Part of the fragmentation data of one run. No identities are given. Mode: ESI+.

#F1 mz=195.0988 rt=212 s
<mass>195.0955 174.0875 149.0246 164.0664 163.0750 121.0270 178.0914 113.9640 97.0629 127.0064 101.0956 89.9136 176.0841 170.9800 135.0822 176.0313 180.0740 129.0737 138.0559 139.1747</mass>
<relInt>100 32 28 26 25 24 24 24 23 22 22 19 19 18 17 17 17 16 16 6</relInt>

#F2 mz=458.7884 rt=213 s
<mass>133.0874 177.1122 190.1184 221.1371 177.0880 261.1862 89.0609 227.1387 243.1509 102.0674 254.1417 295.6931 199.1240 211.0625 450.2171 196.0715 219.1210 229.0723 351.1926 207.1002 220.1316 408.1423</mass>
<relInt>100 38 23 23 21 20 20 20 20 19 19 19 19 19 19 18 18 18 18 18 18 18</relInt>

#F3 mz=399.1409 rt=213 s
<mass>399.1427 204.0762 367.0907 103.0801 271.1660 177.1118 334.1114 179.1709 145.0328 319.1903 329.2129 361.1312 362.2276 183.1013 241.1395 355.0781 251.1669 201.0551 300.2402 355.1530 381.2533 187.1342</mass>
<relInt>100 51 31 29 22 21 21 20 19 19 19 19 19 18 18 18 17 17 17 17 17 16</relInt>

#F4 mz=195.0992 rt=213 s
<mass>195.1012 93.0701 149.0222 149.0610 176.0788 174.0902 151.0775 172.9667 163.0768 165.0815 110.0111 162.0624 163.8755 175.0831 177.0589 171.9615 134.9228 167.0362 131.0462 144.0600 193.0849 97.9876</mass>
<relInt>100 34 31 30 30 29 29 29 28 26 26 25 25 25 24 22 21 21 21 20 20 15</relInt>

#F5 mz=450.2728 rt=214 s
<mass>221.1327 133.0858 223.1000 177.1129 219.0740 199.0643 111.0792 352.2031 155.0992 89.0615 266.1674 253.0766 87.0470 267.1169 212.0660 287.0974 229.1145 207.1071 367.0945 119.0840 154.0882 265.1726</mass>
<relInt>100 70 65 60 56 55 54 53 53 51 50 48 47 47 47 46 45 44 44 44 44 44</relInt>

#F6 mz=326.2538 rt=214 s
<mass>309.2255 267.2713 185.1217 175.0804 111.1190 117.0599 215.1488 112.1230 241.1488 123.0784 301.1434 205.0978 264.1635 175.1041 245.1042 284.1776 185.9774 249.1419 117.0922 175.1296 302.1896 162.0964</mass>
<relInt>100 65 45 43 42 42 42 41 40 39 39 38 37 36 36 36 36 33 33 33 32 31</relInt>

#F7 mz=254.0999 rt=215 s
<mass>254.1019 211.0654 195.1000 186.1184 172.0606 171.1049 219.0269 110.0695 167.1827 157.1235 172.0960 133.0795 180.1354 136.0869 237.1398 207.1328 195.1373 194.0696 213.1181 125.1292 166.1227 169.1239</mass>
<relInt>100 47 44 43 41 41 39 38 38 36 36 35 35 34 34 34 33 32 32 31 31 31</relInt>

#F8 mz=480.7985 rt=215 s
<mass>177.1136 221.1384 188.1001 89.0613 133.0856 102.0654 210.1140 232.1291 254.0992 450.2678 472.7887 265.1608 439.7457 319.1654 258.0376 309.1864 394.0957 166.0882 460.7862 144.0791 372.2278 157.0787</mass>
<relInt>100 65 52 47 35 35 33 29 28 27 27 23 21 21 19 19 19 19 19 18 18 17</relInt>

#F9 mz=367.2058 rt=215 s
<mass>367.2061 360.1156 271.1784 214.0973 219.1004 320.1678 143.0857 365.1417 211.0539 349.1740 323.0771 349.2023 227.1417 196.1077 228.1465 238.1021 195.0989 251.1826 133.0863 305.2280 308.1037 248.9348</mass>
<relInt>100 31 30 29 27 27 26 26 26 25 24 24 23 23 23 23 22 22 22 21 21 20</relInt>

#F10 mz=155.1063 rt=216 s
<mass>109.1045 155.1041 137.0962 93.0682 95.0870 97.9876 85.0296 143.0167 113.9618</mass>
<relInt>100 62 44 35 35 30 28 25 25</relInt>

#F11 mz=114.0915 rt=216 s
<mass>114.0926 83.0595</mass>
<relInt>100 18</relInt>

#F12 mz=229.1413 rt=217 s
<mass>229.1421 211.1723 193.0959 118.9474 211.1362 149.0804 200.0247 193.1610 171.1022 135.1145 125.0958 141.0904 210.1451 227.1237 170.0896 223.9947 113.0574 164.9410 171.8442</mass>
<relInt>100 40 34 33 33 31 31 30 29 27 25 23 22 20 19 18 17 16 11</relInt>

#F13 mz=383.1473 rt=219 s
<mass>383.1463 321.1752 126.0180 364.2166 223.0940 255.0221 249.0728 85.0644 245.1507 165.0712 177.1673 299.1903 363.2271 215.0932 381.2182 193.0434 229.1926 157.0961 163.0773 173.0686 269.0715 202.0966</mass>
<relInt>100 51 43 40 38 38 38 36 35 32 32 30 30 30 30 28 28 28 28 28 27 26</relInt>

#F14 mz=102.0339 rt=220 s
<mass>88.0215 93.8715 97.0276 79.0187</mass>
<relInt>100 15 9 8</relInt>

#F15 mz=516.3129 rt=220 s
<mass>177.1131 167.1081 243.1474 221.1355 89.0596 81.0354 133.0883 178.1158 219.1209 265.1627 102.0701 439.2578 382.8657 212.1382 447.6726 422.2754 276.1779 349.6890 309.1872 441.7572 125.1002 175.1145</mass>
<relInt>100 76 70 70 62 60 59 48 42 41 41 41 40 38 37 36 36 35 35 35 34 34</relInt>

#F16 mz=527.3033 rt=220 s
<mass>223.1355 438.2418 89.0582 95.0482 125.0582 107.0576 404.2316 295.1566 313.1912 265.1627 379.2178 127.0768 410.0038 98.0702 270.1192 390.0292 91.0570 180.0900 219.1420 221.1325 429.9124 193.0489</mass>
<relInt>100 66 65 62 60 53 52 52 51 50 50 49 49 46 46 46 45 45 45 45 45 44</relInt>

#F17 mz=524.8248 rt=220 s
<mass>133.0893 177.1095 155.0966 81.0330 265.1743 193.1207 211.0740 299.6891 349.2006 146.0808 291.1570 352.2178 167.1064 175.1042 229.1232 443.7693 462.4346 321.2179 332.1953 398.1829 79.0558 125.0624</mass>
<relInt>100 57 51 45 45 44 36 36 36 35 35 35 33 33 33 33 33 32 32 32 32 32</relInt>

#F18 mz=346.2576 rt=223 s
<mass>346.2553 310.2362 160.1344 149.1339 321.1826 195.0125 224.1228 344.7292 124.0353 136.0870 195.1430 173.1342 127.1118 240.1035 107.0866 328.2395 312.0527 189.8172 327.2285 125.0581 221.1565 211.1354</mass>
<relInt>100 42 35 29 28 27 26 25 25 24 23 22 21 21 20 20 19 19 18 18 18 17</relInt>

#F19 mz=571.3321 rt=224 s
<mass>133.0895 175.1078 169.0846 195.1022 145.1039 221.1403 253.1456 359.1481 163.1148 167.1066 121.1033 177.0881 83.0503 131.0853 93.0689 111.0779 123.0828 163.0775 151.0781 105.0721 187.1145 107.0492</mass>
<relInt>100 96 81 78 77 72 72 70 68 67 66 63 62 60 60 59 59 58 57 55 54 52</relInt>

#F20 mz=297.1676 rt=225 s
<mass>237.0788 257.2473 98.9860 278.1873 213.8823 297.1668 109.0686 279.1551 97.0983 233.1951 209.1090 271.0483 275.0792 227.0370 252.1573 239.2356 245.1012 107.0886 187.0500 187.1452 163.0877 204.0402</mass>
<relInt>100 82 69 69 66 62 53 52 51 51 48 48 48 44 44 42 42 41 41 36 33 33</relInt>

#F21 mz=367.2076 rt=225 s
<mass>175.1305 367.2091 222.1154 321.0865 111.1149 163.1131 226.1064 263.0630 117.0901 215.1081 264.1184 299.0393 204.0885 253.0578 263.2113 340.1344 154.0611 165.0969 181.0840 277.0776 347.0104 274.1863</mass>
<relInt>100 77 72 72 68 65 64 64 63 61 61 61 60 60 59 59 57 57 57 56 53 51</relInt>

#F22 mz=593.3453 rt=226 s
<mass>135.0796 169.0873 133.0855 117.0706 97.0655 143.0667 289.1786 439.2666 123.0809 83.0512 201.1260 177.1126 157.1017 167.0854 309.1816 351.2154 79.0559 107.0473 318.2003 189.1166 209.1521 232.1265</mass>
<relInt>100 81 81 78 77 75 73 73 72 71 71 68 65 64 62 62 61 60 58 57 57 54</relInt>

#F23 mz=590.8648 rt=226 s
<mass>83.0496 97.0665 177.0947 95.0497 385.2279 515.2964 240.1373 91.0581 133.0855 546.1048 350.2014 131.0836 177.1206 199.1112 265.1598 419.2437 121.1036 425.2619 339.2252 164.1033 393.2321 564.6194</mass>
<relInt>100 66 65 62 58 58 55 50 50 49 48 47 46 44 44 42 41 40 40 39 39 39</relInt>

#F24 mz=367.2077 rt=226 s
<mass>365.1660 81.0695 253.0429 347.2400 145.0544 140.1169 248.0794 155.0819 284.8517 307.1205 305.1205 225.1239 326.1361 175.1245 117.0901 241.1890 327.0833 205.0922 251.1764 289.1796 157.1236 209.0917</mass>
<relInt>100 79 71 71 67 65 65 60 59 57 55 53 53 51 49 49 49 48 48 48 46 46</relInt>

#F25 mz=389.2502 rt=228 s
<mass>389.2512 359.1440 275.0946 253.0838 300.1335 149.0221 227.0699 327.1421 328.1278 271.1006 243.0822 168.0398 273.0287 315.1348 293.0859 124.0906 167.0337 326.1181 219.0964 332.2064 387.2378 195.0711</mass>
<relInt>100 27 13 9 7 7 6 6 6 6 6 6 6 6 5 5 5 5 5 5 5 5</relInt>

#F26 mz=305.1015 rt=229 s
<mass>203.0323 305.1006 267.0341 242.1873 290.2896 201.1313 136.1101 238.0772 303.1997 201.1623 249.1765 205.0324 303.1097 109.0644 114.1402 200.0501 204.0401 98.9760 286.2055 303.1374 181.0492 251.1984</mass>
<relInt>100 99 44 39 38 36 34 32 32 32 29 28 27 26 25 25 24 23 18 16 15 11</relInt>

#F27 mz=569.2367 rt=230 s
<mass>105.0697 81.0342 153.0529 178.0826 125.0617 175.1119 197.1109 430.2771 121.1018 101.0625 219.1355 307.2041 226.1063 419.2525 119.0864 259.1470 323.1951 131.0874 262.1769 359.1483 361.8911 167.1030</mass>
<relInt>100 95 92 84 83 83 82 78 76 72 72 72 71 71 70 70 69 66 65 65 65 65</relInt>

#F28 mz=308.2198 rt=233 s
<mass>308.2217 290.2144 289.1858 176.0524 291.2002 262.2115 179.0936 269.0422 175.1120 180.1327 238.0744 81.0677 205.1262 123.0827 193.0987 193.1871 248.1951 193.0490 215.1399 243.0449 178.1371 223.0999</mass>
<relInt>100 55 25 23 22 22 20 19 18 18 17 16 16 16 16 15 15 15 15 15 14 14</relInt>

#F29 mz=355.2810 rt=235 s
<mass>355.2798 255.1619 207.1128 310.1099 223.0762 261.1188 319.2329 309.1095 165.0559 222.0974 339.1140 353.2821 162.0660 263.1595 177.0932 265.9533 125.0736 215.0671 275.0724 307.0960 113.0955 277.0807</mass>
<relInt>100 63 50 48 45 43 39 39 38 38 37 36 36 36 35 35 32 30 30 30 29 27</relInt>

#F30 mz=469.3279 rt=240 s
<mass>469.3289 83.0885 115.0681 453.5050 405.3159 93.0739 178.1797 155.0942 283.0962 145.1056 190.1651 407.1631 389.2682 107.0844 188.1527 119.0927 251.1651 173.0687 133.1116 204.1054 219.1743 135.1192</mass>
<relInt>100 54 52 52 47 45 45 45 44 43 42 42 41 40 40 40 40 38 37 37 37 37</relInt>

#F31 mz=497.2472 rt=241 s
<mass>91.0564 406.1288 248.0981 133.1024 177.1145 385.1372 102.0694 103.0761 83.0523 149.0952 305.1635 393.2241 337.1380 384.0494 199.1232 209.0687 313.1703 139.0786 133.0651 187.1124 89.0636 299.1114</mass>
<relInt>100 92 89 87 87 87 86 85 84 84 82 82 78 78 77 77 77 75 73 73 68 68</relInt>

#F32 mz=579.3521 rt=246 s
<mass>91.0558 404.9838 137.0976 199.1204 129.0692 550.8397 105.0697 83.0486 97.0637 177.0933 213.1124 322.6949 570.3687 475.0330 438.2380 450.0486 93.0759 234.1583 229.1188 290.1574 222.1390 154.0931</mass>
<relInt>100 73 68 68 59 56 54 53 53 51 50 50 49 49 48 48 47 47 47 46 45 45</relInt>

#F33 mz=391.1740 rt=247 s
<mass>391.1713 149.0246 99.0788 156.0736 124.1215 161.1031 347.1604 280.0803 136.0381 281.2260 111.0791 389.1778 267.2549 193.1208 333.3050 187.1069 245.0729 389.1425 231.2197 260.2040 234.0548 279.1495</mass>
<relInt>100 54 42 34 32 32 32 28 27 26 25 23 22 21 21 19 18 18 18 18 12 6</relInt>

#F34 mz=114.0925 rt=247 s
<mass>114.0929 113.9618</mass>
<relInt>100 15</relInt>

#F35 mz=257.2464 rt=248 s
<mass>257.2483 121.1036 103.0801 99.0769 130.0944 83.0523 241.2044 222.0560 212.1960 172.0971 239.2324 240.1981 125.0914 220.2467 241.0809 229.1627 241.1797 125.1670</mass>
<relInt>100 52 47 44 43 40 40 38 37 36 35 35 33 23 23 18 18 9</relInt>

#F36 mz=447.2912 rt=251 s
<mass>447.2895 97.1040 390.2570 227.1026 359.2068 299.1593 392.1326 445.2751 157.0985 313.0590 384.0492 385.1486 432.2279 222.0825 181.0464 219.7983</mass>
<relInt>100 35 28 25 22 19 18 18 17 16 16 16 13 10 5 3</relInt>

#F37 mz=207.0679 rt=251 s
<mass>207.0658 163.0875 192.0365 164.9920 164.0791 99.0432 163.0392 177.0879</mass>
<relInt>100 18 18 17 15 15 13 11</relInt>

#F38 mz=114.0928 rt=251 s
<mass>114.0927 113.0637</mass>
<relInt>100 58</relInt>

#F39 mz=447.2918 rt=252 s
<mass>447.2903 381.9016 129.1075 259.1115 445.2195 315.1736 147.1134 237.1734 431.1003 385.1915 430.0031 441.8533 412.1159</mass>
<relInt>100 22 21 19 17 17 15 14 13 11 10 10 8</relInt>

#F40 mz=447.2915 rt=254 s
<mass>447.2934 130.1555 377.1225 381.0163 305.2036 173.1235 109.0643 445.2397 402.1519 431.2407 377.2538 430.2010 387.1880 161.0905 444.3558 197.0805</mass>
<relInt>100 9 8 7 7 7 7 7 6 6 6 6 5 5 5 3</relInt>

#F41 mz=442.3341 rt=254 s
<mass>425.3008 175.1330 151.0774 194.1526 143.0833 89.0597 117.0921 141.0525 177.1276 193.1014 442.3340 245.1569 423.2606 426.0669 426.3162 398.2385 430.1639 422.7413 425.1974 207.0583 425.7633 194.0889</mass>
<relInt>100 74 53 46 45 38 38 38 35 32 32 27 27 26 26 24 21 17 16 14 12 12</relInt>

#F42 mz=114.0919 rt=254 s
<mass>114.0922 96.0802</mass>
<relInt>100 25</relInt>

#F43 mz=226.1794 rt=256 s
<mass>226.1820 190.1349 172.1180 184.0818 207.1472 198.1845 151.1068 125.0981 213.1037 209.1578 147.0774</mass>
<relInt>100 78 57 53 53 52 50 49 41 34 31</relInt>

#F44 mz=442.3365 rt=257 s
<mass>425.3110 426.3195 201.1679 266.1479 337.2402 353.1103 145.0519 252.8869 233.1797 425.3378 189.0181 175.1326 427.3150 208.0724 223.0555 426.1041 236.1093 284.1944 127.1073</mass>
<relInt>100 76 58 58 58 58 56 51 46 42 37 36 36 34 28 27 25 21 18</relInt>

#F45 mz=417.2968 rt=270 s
<mass>310.2384 328.2430 292.2271 90.0569 192.0725 384.2131 147.0774 133.1024 95.0871 212.1355 235.2060 181.0492 182.0912 264.2346 139.1185 109.0997 209.0802 271.2217 415.2301 361.2560 149.0247 210.1567</mass>
<relInt>100 54 50 47 41 41 40 37 36 36 35 34 34 32 32 31 30 30 29 28 28 28</relInt>

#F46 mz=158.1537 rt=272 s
<mass>158.1534 102.0875</mass>
<relInt>100 27</relInt>

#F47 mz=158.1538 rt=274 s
<mass>158.1535 98.6500</mass>
<relInt>100 3</relInt>

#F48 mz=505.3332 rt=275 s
<mass>505.3324 503.3287 82.0373 277.9189 90.0646 345.2168 357.2357 201.1286 395.1111 135.1239 199.0954 391.3030 305.1728 285.1708 289.1866 83.0469 101.0877 147.1137 145.1024 170.1027 209.1522 219.1684</mass>
<relInt>100 32 8 8 7 7 7 7 7 7 6 6 6 6 6 6 6 6 5 5 5 5</relInt>

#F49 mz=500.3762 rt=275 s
<mass>117.0923 107.0907 483.3454 500.3787 175.1280 102.0715 307.6889 149.0952 117.0665 81.0356 202.1110 345.2057 231.1444 369.2196 309.2217 403.2975 344.2276 147.1209 221.1211 241.1645 199.1515 374.2600</mass>
<relInt>100 91 85 83 75 70 67 63 62 61 57 55 53 53 50 50 48 47 46 46 45 45</relInt>

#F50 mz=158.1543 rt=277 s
<mass>158.1517</mass>
<relInt>100</relInt>

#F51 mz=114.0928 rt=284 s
<mass>114.0912 96.0802</mass>
<relInt>100 12</relInt>

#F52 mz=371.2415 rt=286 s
<mass>371.2388 235.1724 122.0352 208.0867 369.1924 180.0767 279.2542 330.1947 339.1125 195.0984 167.0439 207.0727 101.0596 262.0545 321.1040 224.0810 220.1286 311.0910 237.0878</mass>
<relInt>100 32 18 17 16 16 15 15 14 13 13 12 12 12 12 12 10 10 9</relInt>

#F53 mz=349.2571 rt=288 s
<mass>309.0710 287.0933 157.1225 117.0900 158.1319 99.0820 212.9875 289.0949 327.0721 203.0363 233.0735 143.0833 309.2003 249.1262 142.0721 347.1950 296.2301 153.0805 333.1164 310.0714 288.0972 290.2792</mass>
<relInt>100 62 60 38 38 36 32 31 31 30 30 29 28 26 26 25 24 23 23 23 22 21</relInt>

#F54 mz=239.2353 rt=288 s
<mass>80.0613 181.0411 208.1297 206.1497 95.0870 221.1119 133.0863</mass>
<relInt>100 91 84 76 59 57 53</relInt>

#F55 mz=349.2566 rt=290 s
<mass>287.0885 310.0717 309.0704 288.0954 203.0318 157.1239 327.0860 145.0543 151.0971 291.0182 175.1293 289.0935 325.0061 251.1921 202.0232 185.0487 305.1725 226.1421 233.1707 290.1061 224.9896 325.0813</mass>
<relInt>100 84 72 61 45 43 35 32 29 27 27 27 26 24 23 21 21 21 21 20 19 18</relInt>

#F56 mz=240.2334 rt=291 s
<mass>240.2362 83.0903 201.1849 218.1011 195.1763 119.0819 186.1022 177.0880 234.0731 172.0971 158.0769 223.1297</mass>
<relInt>100 53 50 46 44 42 42 39 37 36 33 31</relInt>

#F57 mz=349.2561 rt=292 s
<mass>309.0731 287.0930 288.1007 310.0772 305.1274 203.0389 112.0178 194.1306 270.2829 287.1952 330.0684 312.3055 162.0635 347.1770 333.2997 249.1106 333.1783 277.2099 99.0809 213.1211 133.0956 205.0353</mass>
<relInt>100 59 27 23 22 18 18 15 15 15 15 15 14 14 14 13 13 12 12 12 10 10</relInt>

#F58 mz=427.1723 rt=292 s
<mass>427.1720 216.0778 395.0735 159.0884 171.0841 242.2090 382.1584 149.0611 227.0280 410.2015 322.0275 119.0884 252.1383 129.1031 217.0689 279.1098 368.1581 351.2227 409.2156 389.1898 383.0256 386.2617</mass>
<relInt>100 51 40 34 25 24 23 22 22 21 21 20 19 18 18 18 18 17 17 16 15 14</relInt>

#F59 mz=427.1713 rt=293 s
<mass>427.1693 216.0734 425.3289 381.0826 223.1000 121.1014 396.1032 348.1444 119.0843 133.0688 396.1586 233.0978 242.2027 226.1003 296.0831 368.1123 147.0822 218.1011 86.0962 225.1119 111.0415 157.1011</mass>
<relInt>100 32 30 30 29 28 26 26 26 25 24 23 23 23 23 22 22 22 21 21 20 19</relInt>

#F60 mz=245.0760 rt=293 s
<mass>245.0798 212.0515 186.1103 209.1520 175.0673 227.1058 202.0741 229.0995 204.0344 233.7802 206.1070 200.9903</mass>
<relInt>100 44 41 41 39 36 34 33 28 18 8 7</relInt>

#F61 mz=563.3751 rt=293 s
<mass>563.3743 206.1270 498.4972 364.7026 366.3027 177.0975 478.9841 199.1373 95.0502 161.1057 511.3041 183.1174 509.9923 159.1184 154.0981 351.2151 81.0328 193.1209 371.7141 131.0849 209.1319 123.0841</mass>
<relInt>100 17 13 13 12 11 11 11 11 10 10 10 10 10 9 9 9 9 9 9 9 9</relInt>

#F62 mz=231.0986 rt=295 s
<mass>172.0961 231.0995 125.0069 133.1070 130.0830 87.0451 173.0948</mass>
<relInt>100 90 42 36 34 25 21</relInt>

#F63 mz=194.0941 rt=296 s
<mass>194.0931 151.0765 179.0710 147.0447 163.0742 133.0641 175.1489 161.0592 123.1203 117.0686 124.0552 172.0606 135.1153 119.0496 83.0743 133.0818 131.0508 175.1120 180.0821 154.0635 162.0652 130.0423</mass>
<relInt>100 43 35 29 28 24 14 14 14 13 13 13 13 12 12 12 11 11 11 10 10 10</relInt>

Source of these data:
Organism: Homo sapiens
Mass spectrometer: maXis
Preparation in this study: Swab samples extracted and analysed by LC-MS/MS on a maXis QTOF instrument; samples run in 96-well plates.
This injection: material: skin of right hand
Title: Amazon skin and environmental samples
Tags: Amazon, skin, environment
